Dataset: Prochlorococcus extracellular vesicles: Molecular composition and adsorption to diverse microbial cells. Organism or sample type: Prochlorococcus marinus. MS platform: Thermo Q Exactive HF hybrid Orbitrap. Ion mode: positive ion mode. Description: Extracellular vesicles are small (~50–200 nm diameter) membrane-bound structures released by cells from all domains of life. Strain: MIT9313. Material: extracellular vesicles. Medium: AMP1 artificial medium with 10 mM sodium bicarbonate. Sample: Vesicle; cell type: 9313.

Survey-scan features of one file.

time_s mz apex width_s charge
1492 184.037 6.2e4 33 -
1492 302.887 6.2e4 26 -
1492 267.976 5.8e4 33 -
1492 224.918 4.9e4 32 -
1492 610.184 4.5e4 18 -
1493 199.041 4.8e5 26 1
1493 269.011 9.3e4 27 -
1493 384.928 7.8e4 14 -
1493 382.853 7.5e4 15 -
1493 199.006 7.1e4 24 -
1493 258.977 6.8e4 31 -
1493 480.829 6.7e4 13 -
1493 528.354 6.4e4 26 -
1493 186.961 6.3e4 34 -
1493 257.930 6.0e4 19 -
1493 496.805 5.8e4 14 -
1493 262.044 5.7e4 25 -
1493 281.939 5.7e4 18 -
1493 318.112 5.0e4 28 -
1493 360.912 4.9e4 18 -
1493 282.946 4.7e4 15 -
1493 146.093 4.6e4 32 -
1493 282.973 4.5e4 24 -
1493 328.978 4.2e4 9 -
1493 183.088 4.1e4 25 -
1493 84.012 4.1e4 15 -
1494 201.973 3.6e5 35 -
1494 221.017 2.0e5 28 -
1494 281.946 1.3e5 24 -
1494 348.977 1.1e5 18 1
1494 155.081 8.9e4 38 -
1494 301.985 7.2e4 17 -
1494 303.952 5.6e4 22 -
1494 190.108 5.3e4 34 -
1494 229.191 5.1e4 32 -
1494 240.998 4.2e4 22 -
1494 284.988 4.0e4 21 -
1494 100.059 4.0e4 27 -
1495 218.984 4.4e5 28 -
1495 111.067 2.8e5 47 -
1495 157.028 1.5e5 37 -
1495 183.028 1.4e5 29 -
1495 401.898 1.2e5 15 -
1495 250.988 1.2e5 30 -
1495 138.027 8.1e4 33 -
1495 316.961 7.7e4 21 -
1495 228.196 6.5e4 37 -
1495 127.098 5.3e4 33 -
1495 207.073 4.2e4 7 -
1496 181.031 5.0e5 27 -
1496 322.965 2.5e5 18 1
1496 260.997 2.1e5 18 1
1496 167.013 2.1e5 36 -
1496 217.951 1.9e5 32 -
1496 379.916 1.7e5 14 -
1496 338.342 1.6e5 30 -
1496 245.034 1.6e5 24 -
1496 383.894 1.2e5 20 -
1496 85.051 9.7e4 35 -
1496 314.997 7.2e4 24 -
1496 181.170 6.7e4 35 -
1496 302.981 6.3e4 20 -
1496 260.964 5.8e4 16 -
1496 400.904 5.5e4 17 -
1496 198.009 5.3e4 28 -
1496 321.938 5.2e4 20 -
1496 124.038 5.1e4 31 -
1496 436.866 5.0e4 8 -
1496 261.961 4.7e4 19 -
1496 420.929 4.4e4 5 -
